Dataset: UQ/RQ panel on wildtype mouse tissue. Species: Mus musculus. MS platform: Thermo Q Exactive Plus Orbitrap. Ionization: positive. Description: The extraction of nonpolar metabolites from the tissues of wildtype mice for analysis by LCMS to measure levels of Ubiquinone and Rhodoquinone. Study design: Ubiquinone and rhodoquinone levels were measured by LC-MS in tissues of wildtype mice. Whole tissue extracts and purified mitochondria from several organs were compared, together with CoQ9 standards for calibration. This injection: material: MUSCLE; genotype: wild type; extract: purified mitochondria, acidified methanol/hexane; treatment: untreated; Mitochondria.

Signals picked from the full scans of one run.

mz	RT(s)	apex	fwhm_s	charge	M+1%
796.527	493	2.1e4	19	-	-
935.700	493	2.1e4	5	-	-
751.527	493	2.1e4	5	-	-
689.531	493	1.6e4	2	-	-
788.602	493	1.5e4	2	-	-
861.601	493	1.3e4	2	-	-
735.537	493	1.3e4	2	-	-
829.610	493	1.2e4	2	-	-
835.571	493	2.1e4	4	-	-
704.518	493	1.9e4	23	-	-
958.273	493	1.6e4	11	-	-
749.546	493	1.6e4	4	-	-
892.679	493	1.5e4	1	-	-
910.697	493	1.5e4	3	-	-
693.462	493	1.4e4	1	-	-
707.488	493	1.3e4	4	-	-
738.538	493	1.2e4	2	-	-
649.440	493	2.1e4	6	-	-
753.515	493	1.9e4	5	1	53
793.592	493	1.8e4	3	-	-
677.484	493	1.7e4	2	-	-
630.621	493	2.6e4	43	-	-
926.762	493	1.9e4	3	-	-
880.621	493	1.8e4	11	-	-
939.719	493	1.7e4	1	-	-
912.255	493	1.7e4	10	-	-
933.691	493	1.6e4	3	1	79
817.471	493	1.6e4	2	-	-
945.723	493	1.4e4	12	1	86
941.719	493	1.3e4	3	-	-
690.525	493	1.8e4	32	-	-
639.615	493	1.7e4	4	-	-
915.698	493	1.5e4	4	-	-
951.781	493	1.6e4	4	-	-
950.281	494	1.8e4	14	-	-
774.442	494	1.4e4	1	-	-
959.270	494	1.4e4	14	-	-
819.594	494	1.2e4	7	-	-
957.271	494	1.6e4	12	-	-
661.503	494	2.4e4	53	-	-
730.564	494	2.1e4	9	-	-
700.561	494	1.8e4	10	-	-
629.503	494	1.6e4	3	-	-
791.558	494	1.6e4	10	-	-
639.604	494	1.5e4	5	-	-
733.545	494	1.3e4	4	-	-
633.640	494	1.3e4	7	-	-
911.258	494	3.6e4	14	-	-
693.473	494	1.3e4	1	-	-
949.284	494	2.2e4	11	-	-
948.282	494	2.2e4	12	-	-
918.700	494	1.8e4	7	-	-
689.520	494	1.6e4	2	-	-
939.731	494	1.6e4	7	-	-
659.509	494	1.6e4	5	-	-
814.643	494	1.5e4	9	-	-
843.701	494	1.4e4	1	-	-
705.509	494	1.4e4	2	-	-
951.281	494	1.3e4	11	-	-
811.561	494	1.2e4	1	-	-
934.884	494	2.6e4	2	-	-
710.510	494	2.0e4	21	-	-
788.611	494	1.9e4	7	-	-
938.731	494	1.2e4	1	-	-
909.682	495	1.8e4	1	-	-
777.591	495	1.4e4	1	-	-
905.840	495	2.1e4	4	-	-
907.852	495	2.0e4	1	-	-
930.866	495	1.9e4	9	-	-
951.789	495	1.7e4	4	-	-
835.579	495	1.6e4	1	-	-
814.636	495	1.3e4	2	-	-
643.519	495	1.7e4	16	-	-
689.532	495	1.5e4	2	-	-
749.537	495	1.2e4	3	-	-
748.547	496	1.9e4	2	-	-
907.656	496	2.7e4	5	-	-
669.427	496	2.6e4	16	-	-
863.618	496	1.7e4	6	-	-
938.728	496	1.5e4	3	-	-
647.462	496	1.5e4	7	-	-
819.595	496	1.4e4	8	-	-
719.543	496	1.4e4	2	-	-
706.513	496	1.4e4	4	-	-
700.553	496	1.4e4	2	-	-
906.866	496	3.6e4	13	1	63
686.545	496	2.3e4	188	-	-
912.703	496	2.1e4	2	-	-
645.505	496	1.9e4	19	-	-
793.601	496	1.7e4	3	-	-
648.481	496	1.5e4	2	-	-
931.856	496	1.4e4	9	-	-
721.497	496	1.3e4	2	-	-
913.715	496	2.0e4	8	-	-
935.683	496	1.9e4	1	-	-
832.631	496	1.5e4	6	-	-
854.578	496	1.5e4	2	-	-
607.388	496	1.3e4	2	-	-
792.588	496	2.4e4	3	-	-
933.873	496	1.4e4	22	-	-
905.644	496	1.3e4	1	-	-
891.684	496	2.1e4	12	1	75
760.580	496	1.9e4	96	-	-
910.795	496	1.9e4	2	-	-
909.676	496	1.8e4	2	-	-
858.666	496	1.7e4	18	1	59
619.438	496	1.4e4	2	-	-
738.541	496	1.4e4	17	-	-
866.675	496	1.4e4	3	-	-
842.675	496	1.2e4	4	-	-
857.662	496	1.2e4	9	-	-
605.531	497	2.2e4	14	-	-
605.419	497	1.7e4	4	-	-
915.685	497	1.6e4	1	-	-
843.684	497	1.4e4	4	-	-
878.831	497	2.2e4	10	-	-
872.741	497	1.4e4	1	-	-
717.555	497	1.3e4	11	-	-
870.713	497	2.7e4	10	-	-
879.620	497	2.7e4	4	-	-
933.693	497	2.0e4	9	-	-
649.445	497	1.9e4	4	-	-
774.452	497	1.8e4	3	-	-
836.585	497	1.7e4	10	-	-
943.710	497	1.6e4	2	-	-
935.701	497	1.6e4	3	-	-
841.674	497	1.5e4	2	-	-
790.589	497	1.3e4	10	-	-
811.570	497	1.3e4	3	-	-
659.520	497	1.3e4	2	-	-
905.838	497	2.6e4	2	-	-
835.580	498	1.4e4	3	-	-
969.736	498	1.4e4	4	-	-
689.536	498	1.4e4	1	-	-
733.546	498	1.3e4	5	-	-
907.665	498	2.0e4	2	-	-
693.475	498	1.2e4	1	-	-
932.871	498	2.3e4	20	-	-
872.726	498	1.4e4	3	-	-
863.622	498	1.2e4	1	-	-
648.471	498	1.5e4	3	-	-
915.704	498	1.3e4	4	-	-
643.521	498	1.3e4	3	-	-
883.667	499	1.8e4	3	-	-
793.586	499	1.7e4	1	-	-
879.616	499	2.1e4	5	-	-
935.682	499	1.9e4	3	-	-
892.689	499	1.5e4	15	-	-
639.609	499	1.3e4	1	-	-
775.478	499	1.2e4	2	-	-
730.565	499	2.0e4	4	-	-
677.480	499	1.6e4	3	-	-
659.512	499	1.2e4	2	-	-
764.556	499	1.2e4	3	-	-
792.592	499	2.3e4	14	-	-
937.713	499	2.2e4	5	-	-
776.596	499	1.2e4	2	-	-
905.858	499	2.8e4	9	-	-
832.634	499	1.3e4	10	-	-
682.487	500	2.4e4	20	-	-
967.742	500	1.5e4	5	-	-
841.678	500	1.5e4	1	-	-
619.436	500	1.3e4	4	-	-
928.750	500	1.3e4	3	-	-
934.883	500	2.8e4	42	-	-
774.457	500	2.3e4	10	-	-
632.650	500	2.0e4	13	-	-
793.598	500	1.9e4	6	-	-
907.664	500	1.9e4	1	-	-
753.508	500	2.0e4	5	-	-
617.471	500	1.8e4	7	-	-
935.871	500	1.4e4	6	-	-
693.471	500	1.3e4	1	-	-
835.569	500	1.5e4	2	-	-
879.811	500	1.5e4	9	-	-
909.816	500	4.7e4	7	1	70
772.616	500	1.4e4	4	-	-
732.559	501	2.2e4	6	-	-
748.547	501	1.7e4	2	1	74
649.435	501	1.5e4	1	-	-
907.673	501	2.4e4	1	1	52
927.763	501	2.2e4	11	-	-
937.715	501	2.0e4	2	-	-
673.536	501	1.7e4	2	-	-
666.464	501	1.5e4	25	-	-
705.512	501	1.5e4	4	-	-
700.560	501	1.5e4	7	-	-
835.581	501	1.4e4	1	-	-
761.577	501	1.4e4	10	-	-
941.722	501	1.3e4	5	-	-
872.740	501	1.3e4	3	-	-
870.704	501	2.1e4	3	-	-
817.450	501	2.1e4	6	-	-
700.549	501	1.6e4	1	-	-
648.477	501	1.6e4	2	-	-
881.641	501	1.5e4	6	-	-
721.501	501	1.5e4	4	-	-
841.669	501	1.3e4	2	-	-
693.485	501	1.2e4	1	-	-
656.525	502	1.6e4	12	-	-
854.580	502	1.3e4	2	-	-
811.566	502	1.2e4	3	-	-
907.664	502	2.0e4	1	-	-
674.505	502	1.5e4	2	-	-
941.715	502	1.5e4	3	-	-
935.704	502	1.4e4	2	-	-
968.744	502	1.2e4	7	-	-
689.528	502	1.7e4	10	-	-
730.561	502	1.7e4	1	-	-
717.555	502	1.3e4	3	-	-
706.508	502	1.2e4	8	-	-
605.420	502	1.8e4	5	-	-
734.817	503	2.1e4	21	-	-
937.727	503	1.4e4	2	-	-
647.468	503	1.2e4	1	-	-
638.616	503	3.5e4	10	-	-
639.605	503	1.7e4	2	-	-
673.529	503	1.7e4	22	-	-
935.693	503	2.1e4	4	-	-
891.687	503	2.0e4	7	-	-
870.719	503	2.0e4	2	-	-
924.757	503	1.9e4	10	-	-
863.617	503	1.5e4	11	-	-
882.661	503	1.4e4	2	-	-
643.521	503	1.4e4	3	-	-
908.676	503	1.3e4	2	-	-
909.798	504	2.9e4	3	-	-
648.465	504	1.3e4	2	-	-
865.661	504	1.2e4	3	-	-
815.635	504	1.2e4	2	1	83
811.570	504	1.4e4	3	-	-
746.562	504	1.7e4	6	-	-
791.555	504	1.3e4	8	-	-
906.863	504	3.4e4	16	-	-
679.483	504	3.4e4	175	-	-
885.687	504	2.3e4	3	-	-
913.718	504	2.1e4	31	1	42
907.681	504	2.0e4	1	-	-
912.699	504	1.6e4	2	-	-
969.741	504	1.2e4	8	-	-
748.551	504	2.0e4	4	-	-
649.443	504	1.7e4	2	-	-
703.414	504	1.7e4	1	-	-
619.435	504	1.5e4	3	-	-
915.702	504	1.3e4	6	-	-
787.592	504	1.2e4	2	-	-
762.560	504	1.9e4	26	-	-
601.477	504	1.9e4	2	-	-
835.579	504	1.5e4	1	-	-
744.581	504	1.7e4	35	-	-
772.615	504	1.4e4	2	-	-
629.503	505	1.6e4	12	-	-
796.528	505	1.9e4	3	-	-
775.584	505	1.3e4	10	-	-
854.576	505	1.2e4	1	-	-
733.556	505	1.3e4	1	-	-
935.889	505	1.5e4	2	-	-
731.488	506	2.3e4	9	-	-
788.891	506	1.8e4	2	-	-
909.680	506	1.7e4	2	-	-
777.579	506	1.3e4	1	-	-
880.633	506	1.2e4	4	-	-
682.483	506	1.9e4	4	-	-
702.536	506	1.9e4	10	-	-
885.692	506	1.8e4	1	-	-
749.541	506	1.3e4	3	-	-
696.656	506	4.1e4	5	-	-
656.534	506	1.4e4	1	-	-
700.563	506	1.3e4	1	-	-
612.507	506	1.3e4	4	-	-
878.828	506	3.2e4	18	1	61
705.512	506	1.6e4	14	-	-
962.910	506	1.3e4	22	1	59
677.484	507	2.0e4	8	-	-
605.418	507	1.7e4	26	-	-
811.564	507	1.3e4	3	-	-
899.752	507	4.0e4	14	-	-
773.435	507	2.8e4	2	-	-
935.711	507	2.7e4	2	-	-
605.533	507	2.4e4	12	-	-
907.669	507	2.3e4	3	1	71
937.712	507	2.2e4	7	1	65
788.611	507	2.2e4	5	-	-
697.661	507	1.9e4	1	-	-
933.703	507	1.8e4	2	-	-
673.533	507	1.7e4	5	-	-
941.722	507	1.7e4	4	1	65
835.570	507	1.7e4	2	-	-
927.749	507	1.7e4	2	-	-
819.596	507	1.4e4	4	-	-
733.547	507	1.4e4	3	-	-
703.410	507	1.3e4	1	-	-
937.723	507	2.0e4	2	1	72
767.523	507	1.4e4	1	-	-
909.808	507	1.4e4	2	-	-
881.645	507	1.3e4	3	-	-
901.751	507	1.2e4	3	-	-
870.708	507	2.1e4	6	-	-
687.547	507	1.4e4	4	-	-
735.817	507	1.3e4	15	-	-
774.466	507	1.3e4	2	-	-
945.723	507	1.3e4	20	-	-
884.778	507	1.8e4	5	-	-
943.718	507	1.7e4	15	-	-
643.520	507	1.7e4	5	-	-
639.606	507	1.4e4	1	-	-
713.435	507	1.3e4	2	-	-
790.587	507	1.3e4	3	-	-
693.470	507	1.2e4	2	-	-
760.579	507	1.9e4	27	-	-
773.442	508	2.6e4	2	-	-
900.758	508	2.4e4	4	-	-
817.450	508	2.0e4	17	-	-
764.558	508	1.4e4	16	-	-
793.590	508	1.6e4	1	-	-
746.557	508	1.3e4	1	-	-
943.728	508	1.3e4	1	-	-
944.715	509	1.4e4	2	-	-
907.872	509	1.6e4	1	-	-
907.847	509	2.1e4	2	-	-
922.727	509	1.6e4	1	-	-
669.423	509	2.2e4	10	-	-
689.527	509	1.5e4	2	-	-
879.624	509	2.3e4	9	-	-
796.525	509	1.9e4	3	-	-
835.567	509	1.6e4	1	-	-
777.594	509	1.4e4	2	-	-
811.559	509	1.3e4	3	-	-
696.646	509	3.8e4	2	-	-
649.442	509	1.8e4	6	-	-
788.607	509	1.6e4	3	-	-
793.595	509	1.5e4	2	-	-
619.438	509	1.4e4	3	-	-
901.734	509	1.4e4	2	-	-
883.795	510	3.2e4	2	-	-
730.560	510	2.3e4	2	-	-
696.655	510	4.1e4	3	-	-
735.527	510	1.3e4	4	-	-
643.526	510	1.5e4	2	-	-
732.558	511	2.1e4	27	-	-
934.876	511	2.2e4	2	-	-
717.552	511	1.3e4	3	-	-
841.688	511	1.2e4	1	-	-
719.543	511	1.5e4	3	-	-
835.568	511	1.5e4	1	-	-
753.512	511	2.1e4	9	-	-
730.563	511	1.9e4	9	-	-
907.870	511	1.6e4	1	-	-
721.504	511	1.4e4	3	-	-
674.513	511	1.3e4	2	-	-
883.773	511	2.6e4	3	-	-
907.677	511	2.1e4	13	-	-
788.617	511	1.7e4	1	-	-
629.504	511	1.7e4	18	-	-
710.505	511	1.5e4	1	-	-
719.555	511	1.4e4	1	-	-
669.430	512	2.2e4	2	-	-
885.683	512	1.9e4	12	1	79
693.466	512	1.3e4	1	-	-
638.616	512	3.1e4	4	-	-
793.600	512	1.9e4	2	-	-
605.530	512	1.8e4	3	-	-
900.755	512	1.8e4	6	-	-
796.527	512	1.7e4	4	-	-
858.673	512	1.3e4	7	-	-
907.665	512	2.0e4	1	-	-
748.546	512	1.7e4	1	-	-
879.813	512	1.5e4	3	-	-
899.748	512	3.5e4	3	-	-
796.534	512	1.8e4	1	-	-
776.581	512	1.6e4	14	-	-
788.611	512	1.5e4	5	-	-
918.694	512	1.4e4	3	-	-
639.617	512	1.6e4	6	-	-
926.752	512	1.2e4	3	-	-
753.506	513	1.7e4	4	-	-
721.496	513	1.3e4	1	-	-
702.522	513	1.8e4	3	-	-
880.615	513	1.3e4	1	-	-
792.597	513	2.0e4	1	-	-
610.633	513	4.4e4	1	-	-
748.557	513	1.9e4	11	-	-
673.530	513	1.5e4	5	-	-
717.557	513	1.3e4	5	-	-
811.560	513	1.3e4	2	-	-
619.436	514	1.2e4	3	-	-
731.489	514	2.2e4	8	-	-
793.597	514	2.0e4	12	-	-
639.604	514	1.7e4	2	-	-
907.869	514	1.7e4	2	-	-
696.650	514	4.9e4	71	-	-
666.466	514	1.5e4	8	-	-
659.512	514	1.5e4	14	-	-
880.630	514	1.4e4	5	-	-
878.837	514	1.4e4	1	-	-
886.702	514	1.3e4	5	-	-
612.505	514	1.2e4	5	-	-
601.468	515	2.1e4	21	-	-
910.687	515	2.1e4	3	-	-
900.766	515	1.8e4	1	-	-
